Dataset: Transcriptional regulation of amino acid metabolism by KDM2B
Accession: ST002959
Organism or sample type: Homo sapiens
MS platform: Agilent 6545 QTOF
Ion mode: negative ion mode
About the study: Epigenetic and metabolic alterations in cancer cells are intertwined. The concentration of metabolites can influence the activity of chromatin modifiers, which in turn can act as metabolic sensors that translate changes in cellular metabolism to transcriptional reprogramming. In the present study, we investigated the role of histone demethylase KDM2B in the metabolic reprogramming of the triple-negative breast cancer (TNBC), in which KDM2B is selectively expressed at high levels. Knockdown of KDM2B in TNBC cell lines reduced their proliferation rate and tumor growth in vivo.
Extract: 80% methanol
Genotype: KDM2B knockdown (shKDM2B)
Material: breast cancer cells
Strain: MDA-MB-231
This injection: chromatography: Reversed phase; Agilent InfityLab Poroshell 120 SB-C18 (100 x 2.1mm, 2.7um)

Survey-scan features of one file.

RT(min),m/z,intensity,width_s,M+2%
13.41,519.028,2.2e5,103,-
13.41,435.008,1.6e5,125,-
13.41,457.031,9.3e4,63,-
13.41,393.017,8.9e4,13,-
13.41,269.139,7.8e4,5,-
13.41,573.058,4.6e4,4,-
13.41,603.048,3.6e4,17,-
13.42,501.037,1.8e5,104,-
13.42,302.987,6.8e4,13,-
13.42,324.990,6.7e4,12,-
13.42,298.994,5.0e4,8,-
13.42,227.128,4.4e4,5,-
13.43,374.990,1.5e5,5,-
13.43,325.149,1.4e5,9,-
13.43,485.005,1.2e5,20,-
13.43,399.007,1.1e5,78,-
13.43,338.989,1.0e5,16,-
13.43,377.004,1.0e5,15,-
13.43,463.003,9.9e4,8,-
13.43,461.006,9.2e4,7,-
13.43,527.035,9.2e4,6,-
13.43,488.999,9.2e4,125,-
13.43,535.023,9.1e4,78,-
13.44,449.024,1.5e5,114,-
13.44,529.031,1.3e5,97,-
13.44,481.031,1.2e5,61,-
13.44,439.002,1.2e5,130,-
13.44,425.006,1.0e5,61,-
13.44,458.990,1.0e5,98,-
13.44,283.192,5.1e4,6,-
13.45,471.008,1.2e5,109,-
13.45,475.021,1.1e5,96,-
13.45,613.010,5.9e4,60,-
13.45,301.202,3.7e4,5,-
13.45,162.042,3.5e4,45,-
13.46,269.002,3.7e4,3,-
13.47,322.994,1.4e5,9,-
13.47,303.056,7.9e4,247,-
13.48,392.998,8.0e4,4,-
13.48,286.996,4.5e4,15,-
13.49,537.018,2.1e5,95,-
13.49,495.028,9.7e4,3,-
13.49,559.041,8.3e4,73,-
13.49,160.976,5.4e4,17,-
13.49,287.151,4.2e4,4,-
13.49,623.014,4.0e4,6,-
13.49,182.987,3.5e4,9,-
13.50,505.011,2.3e5,103,-
13.50,515.016,1.6e5,119,-
13.50,396.993,1.1e5,7,-
13.50,289.073,5.6e4,8,-
13.50,573.040,4.7e4,7,-
13.51,239.128,3.6e5,4,-
13.51,525.018,7.4e4,8,-
13.51,325.009,7.2e4,9,-
13.51,213.149,6.1e4,5,-
13.51,195.138,3.6e4,4,-
13.53,273.171,4.7e4,5,-
13.54,609.040,7.6e4,68,-
13.55,457.031,9.1e4,3,-
13.56,334.994,1.0e5,41,-
13.56,380.998,9.1e4,4,-
13.56,513.037,8.9e4,6,-
13.56,376.985,8.7e4,7,-
13.56,313.149,8.3e4,10,-
13.56,310.995,3.9e4,5,-
13.57,495.009,8.9e4,11,-
13.57,627.027,6.2e4,102,-
13.57,621.039,5.8e4,94,-
13.57,317.198,4.4e4,5,-
13.57,653.047,3.6e4,8,-
13.58,243.160,1.1e5,5,-
13.58,161.044,5.3e4,5,-
13.58,259.192,3.7e4,5,-
13.59,485.193,1.3e5,7,-
13.61,623.056,4.0e4,10,-
13.62,396.992,9.3e4,5,-
13.63,99.007,3.6e4,105,-
13.64,467.015,1.6e5,114,-
13.64,326.989,8.2e4,71,-
13.64,194.030,5.5e4,75,-
13.64,287.223,5.0e4,7,-
13.64,277.181,4.8e4,7,-
13.64,299.187,4.4e4,11,-
13.65,499.021,1.3e5,112,-
13.65,215.165,1.2e5,4,-
13.65,428.999,1.0e5,7,-
13.65,559.022,7.0e4,6,-
13.65,581.005,6.1e4,43,-
13.66,355.176,1.3e5,5,-
13.67,407.014,8.9e4,3,-
13.67,575.016,5.6e4,5,-
13.67,659.034,4.8e4,43,-
13.67,677.026,4.3e4,54,-
13.67,298.995,4.1e4,7,-
13.67,657.018,3.5e4,23,-
13.68,551.033,1.7e5,102,-
13.68,323.014,1.5e5,20,-
13.68,270.172,9.8e4,4,-
13.68,463.002,8.7e4,82,-
13.68,525.056,7.3e4,24,-
13.68,339.008,6.7e4,41,-
13.68,215.042,5.9e4,272,-
13.68,607.024,5.5e4,46,-
13.68,160.975,4.6e4,10,-
13.69,635.015,3.7e4,11,-
13.70,641.046,5.4e4,68,-
13.71,523.001,1.5e5,97,-
13.71,565.013,1.2e5,39,-
13.71,332.042,1.1e5,390,-
13.71,397.011,9.0e4,7,-
13.71,377.004,8.2e4,6,-
13.71,559.041,7.8e4,5,-
13.72,237.149,7.4e4,3,-
13.72,520.030,3.7e4,29,-
13.72,244.137,8.1e4,7,-
13.73,243.160,4.1e4,5,-
13.74,547.021,1.5e5,118,-
13.74,513.018,1.0e5,5,-
13.74,655.062,3.4e4,23,-
13.76,490.995,1.3e5,106,-
13.76,525.018,8.0e4,10,-
13.76,563.017,7.8e4,5,-
13.76,402.045,5.0e4,15,-
13.76,605.007,3.7e4,5,-
13.77,401.050,1.7e5,3,-
13.77,533.042,1.6e5,47,-
13.77,392.998,9.0e4,28,-
13.77,187.043,5.5e4,30,-
13.78,365.024,2.5e5,6,48
13.78,561.037,1.2e5,99,-
13.78,541.030,7.3e4,48,-
13.78,400.052,5.9e4,6,-
13.78,311.013,4.3e4,10,-
13.79,509.024,9.1e4,101,-
13.79,244.985,7.2e4,48,-
13.80,575.015,7.1e4,6,-
13.80,267.160,5.1e4,6,-
13.80,324.990,4.7e4,4,-
13.81,329.234,4.4e4,7,-
13.82,447.008,1.1e5,52,-
13.82,380.998,1.1e5,8,-
13.82,543.047,1.0e5,97,-
13.82,396.992,9.7e4,16,-
13.82,382.995,9.3e4,8,-
13.82,495.008,8.9e4,82,-
13.82,406.995,8.1e4,19,-
13.82,333.038,6.0e4,8,-
13.82,285.207,5.1e4,9,-
13.82,657.018,4.2e4,10,-
13.83,283.192,9.0e4,10,-
13.83,295.060,4.8e4,20,-
13.84,377.004,7.3e4,23,-
13.84,286.997,3.6e4,8,-
13.85,313.149,2.2e5,5,-
13.85,301.121,3.5e4,3,-
13.88,327.164,1.9e5,10,-
13.88,579.029,1.4e5,93,-
13.88,452.999,1.3e5,76,-
13.88,513.018,8.8e4,8,-
13.88,545.042,8.5e4,27,-
13.88,348.060,4.5e4,89,-
13.90,533.042,1.4e5,42,-
13.90,360.991,1.1e5,14,-
13.90,521.006,8.4e4,93,-
13.90,367.002,6.9e4,41,-
13.90,575.055,6.2e4,10,-
13.91,518.179,8.7e4,5,-
13.91,407.014,7.2e4,13,-
13.91,567.028,6.9e4,59,-
13.91,607.061,5.0e4,7,-
13.92,503.016,1.0e5,131,-
13.93,301.202,4.3e4,16,-
13.93,257.006,3.7e4,10,-
13.94,324.991,4.6e4,7,-
13.95,691.043,4.1e4,41,-
13.96,511.040,9.4e4,7,-
13.96,607.023,5.3e4,9,-
13.97,419.014,1.0e5,3,-
13.97,187.133,9.4e4,4,-
13.97,394.995,8.2e4,35,-
13.98,493.011,1.1e5,94,-
13.98,479.015,9.9e4,45,-
13.98,336.146,6.5e4,4,-
13.98,312.992,4.1e4,11,-
13.99,162.019,1.1e5,6,-
13.99,513.038,8.4e4,3,-
13.99,570.027,3.5e4,79,-
14.01,287.223,1.6e5,12,-
14.01,257.176,8.8e4,4,-
14.01,295.156,5.2e4,3,-
14.01,314.988,4.4e4,19,-
14.01,671.036,4.2e4,25,-
14.01,645.019,4.7e4,76,-
14.04,173.027,1.4e5,125,-
14.04,299.187,9.3e4,6,-
14.04,591.029,6.0e4,12,-
14.05,531.028,1.1e5,93,-
14.05,349.057,7.1e4,22,-
14.05,575.015,6.3e4,11,-
14.05,269.176,4.6e4,5,-
14.05,689.025,3.5e4,9,-
14.06,555.007,1.5e5,94,-
14.06,597.018,1.3e5,102,-
14.06,431.015,8.6e4,16,-
14.06,625.053,5.9e4,71,-
14.06,538.021,4.1e4,58,-
14.07,569.024,1.9e5,94,-
14.07,565.012,1.4e5,6,-
14.07,527.015,9.5e4,82,-
14.07,589.032,7.4e4,68,-
14.08,485.005,1.4e5,70,-
14.08,419.014,1.0e5,20,-
14.08,103.023,8.6e4,4,-
14.08,575.054,6.1e4,11,-
14.08,673.052,4.2e4,32,-
14.10,583.042,1.5e5,95,-
14.10,629.026,1.1e5,84,-
14.10,416.998,8.7e4,33,-
14.10,389.005,7.7e4,34,-
14.10,741.038,3.5e4,19,-
14.10,663.008,3.5e4,14,-
14.11,511.021,9.8e4,60,-
14.11,430.994,8.2e4,5,-
14.11,406.995,6.7e4,28,-
14.11,609.039,5.6e4,13,-
14.12,179.014,1.7e5,124,-
14.12,643.043,7.6e4,38,-
14.12,351.009,6.7e4,31,-
14.12,332.998,5.2e4,6,-
14.12,201.022,3.8e4,9,-
14.12,311.013,3.5e4,12,-
14.13,457.011,9.6e4,67,-
14.13,540.994,8.2e4,4,-
14.13,639.030,4.6e4,49,-
14.14,601.031,1.6e5,87,-
14.14,553.013,9.2e4,103,-
14.14,593.046,8.3e4,89,-
14.14,541.030,8.1e4,4,-
14.14,571.041,6.4e4,108,-
14.14,649.033,4.0e4,17,-
14.14,278.057,3.5e4,31,-
14.15,355.000,1.0e5,6,-
14.15,265.142,9.1e4,4,-
14.15,567.027,7.1e4,9,-
14.15,333.038,6.3e4,8,-
14.15,657.060,5.0e4,46,-
14.15,267.116,4.0e4,8,-
14.15,631.023,3.9e4,14,-
14.18,297.117,1.9e5,6,-
14.18,346.178,7.9e4,4,-
14.18,356.999,6.1e4,47,-
14.18,365.005,5.3e4,4,-
14.18,424.119,2.0e5,4,-
14.18,517.012,1.2e5,100,-
14.18,563.033,1.1e5,84,-
14.18,581.024,9.5e4,93,-
14.18,513.038,8.4e4,5,-
14.18,431.014,7.8e4,22,-
14.18,585.019,7.5e4,86,-
14.18,521.024,7.0e4,7,-
14.18,382.995,5.7e4,5,-
14.18,470.124,5.3e4,4,-
14.19,565.050,1.2e5,51,-
14.19,611.035,9.6e4,88,-
14.19,525.018,9.3e4,73,-
14.19,263.165,8.6e4,4,-
14.19,384.992,6.4e4,7,-
14.19,396.992,6.4e4,12,-
14.19,360.991,5.7e4,12,-
14.19,623.035,3.9e4,17,-
14.19,727.022,3.8e4,15,-
14.19,639.070,3.6e4,6,-
14.21,285.207,6.8e4,3,-
14.22,345.062,4.4e4,6,-
14.22,329.197,3.5e4,6,-
14.23,102.955,8.2e4,7,-
14.24,339.163,1.3e5,9,-
14.24,300.992,5.4e4,26,-
14.25,451.003,1.1e5,14,-
14.25,442.996,6.1e4,4,-
14.25,709.032,4.0e4,28,-
14.26,301.167,4.9e4,3,-
14.28,287.223,8.3e4,6,-
14.28,591.028,6.1e4,34,-
14.28,695.016,3.6e4,41,-
14.29,164.835,3.8e4,13,-
14.30,392.998,7.3e4,40,-
14.30,363.007,4.5e4,10,-
14.31,461.023,5.7e4,7,-
14.32,453.287,1.3e5,7,-
14.32,428.999,7.5e4,10,-
14.32,377.004,4.6e4,24,-
14.33,201.149,2.1e5,5,-
14.34,227.165,5.5e4,5,-
14.34,259.192,3.8e4,6,-
14.35,502.995,7.9e4,5,-
14.35,443.014,6.7e4,46,-
14.35,677.024,4.1e4,6,-
14.36,395.245,8.2e4,4,-
14.36,349.057,6.6e4,15,-
14.36,361.010,5.2e4,5,-
14.36,301.122,4.3e4,6,-
14.36,269.005,3.5e4,26,-
14.36,384.992,5.8e4,5,-
14.37,475.002,7.2e4,5,-
14.38,447.135,1.1e5,6,-
14.38,372.991,1.1e5,4,-
14.38,461.005,7.5e4,48,-
14.38,301.012,4.4e4,10,-
14.39,173.117,1.4e5,2,-
14.40,357.229,6.6e4,8,-
14.40,541.030,6.6e4,7,-
14.41,619.021,1.4e5,76,-
14.41,327.164,1.3e5,16,-
14.41,481.031,8.9e4,5,-
14.41,395.013,7.2e4,7,-
14.41,283.192,6.5e4,7,-
14.42,549.018,1.1e5,92,-
14.42,535.002,8.5e4,69,-
14.42,481.011,8.2e4,46,-
14.42,428.999,6.4e4,43,-
14.42,695.036,3.5e4,7,-
14.43,545.042,9.7e4,15,-
14.43,390.240,8.9e4,4,-
14.43,433.011,8.5e4,16,-
14.43,451.039,8.0e4,4,-
14.43,521.004,7.1e4,29,-
14.43,575.016,6.8e4,11,-
14.43,607.022,5.6e4,25,-
14.43,267.010,4.7e4,6,-
14.43,345.062,4.7e4,4,-
14.43,641.044,4.0e4,2,-
14.43,365.005,3.9e4,5,-
14.44,453.287,2.5e5,4,-
14.44,449.005,9.0e4,43,-
14.44,557.025,7.7e4,133,-
14.44,647.015,6.5e4,40,-
14.44,617.027,5.5e4,78,-
14.44,396.991,5.1e4,4,-
14.44,331.249,3.6e4,6,-
14.45,285.207,1.3e5,9,-
14.45,291.160,8.4e4,2,-
14.45,311.223,5.9e4,7,-
14.45,241.145,5.3e4,7,-
14.47,229.181,5.6e4,4,-
14.47,371.014,4.8e4,8,-
14.48,615.049,1.0e5,71,-
14.48,419.014,7.4e4,11,-
14.48,633.038,1.1e5,76,-
14.48,279.054,1.1e5,287,-
14.48,651.029,9.9e4,79,-
14.48,465.018,9.3e4,5,-
14.48,529.031,8.8e4,4,-
14.48,613.032,7.9e4,69,-
14.48,289.073,7.6e4,55,-
14.48,430.995,7.1e4,3,-
14.48,535.021,7.1e4,4,-
14.48,543.027,7.0e4,4,-
14.48,213.149,4.3e4,4,-
14.48,641.026,3.9e4,4,-
14.49,513.037,7.2e4,5,-
14.49,541.030,6.5e4,10,-
14.49,293.140,5.6e4,6,-
14.49,623.035,5.2e4,19,-
14.53,559.022,8.7e4,75,-
14.53,351.182,6.3e4,5,-
14.53,603.008,5.7e4,39,-
14.53,289.087,1.7e5,3,-
14.53,407.079,1.4e5,4,-
14.53,329.197,8.7e4,4,-
14.53,464.999,8.1e4,8,-
14.53,693.039,6.2e4,65,-
14.53,194.030,6.1e4,173,-
14.53,675.050,5.3e4,46,-
14.55,161.045,5.7e4,6,-
14.55,102.955,8.8e4,11,-
14.55,229.144,4.5e4,5,-
14.57,162.982,6.6e4,16,-
14.57,201.022,3.7e4,17,-
14.58,455.097,2.1e5,3,-
14.58,417.059,1.6e5,4,-
14.58,301.202,1.1e5,5,-
14.58,454.100,1.0e5,5,-
14.58,411.090,7.4e4,3,-
14.58,507.008,6.7e4,14,-
14.58,607.021,6.7e4,35,-
14.58,543.047,6.4e4,6,-
14.58,631.022,6.2e4,74,-
14.58,635.015,4.9e4,65,-
14.58,301.012,4.2e4,7,-
14.58,238.072,4.2e4,5,-
14.59,513.018,8.6e4,38,-
14.59,451.003,7.1e4,28,-
14.59,432.992,6.8e4,4,-
14.59,540.993,6.5e4,10,-
14.59,255.196,4.4e4,4,-
14.59,286.997,4.4e4,35,-
14.59,622.996,4.0e4,4,-
14.60,565.012,1.0e5,4,-
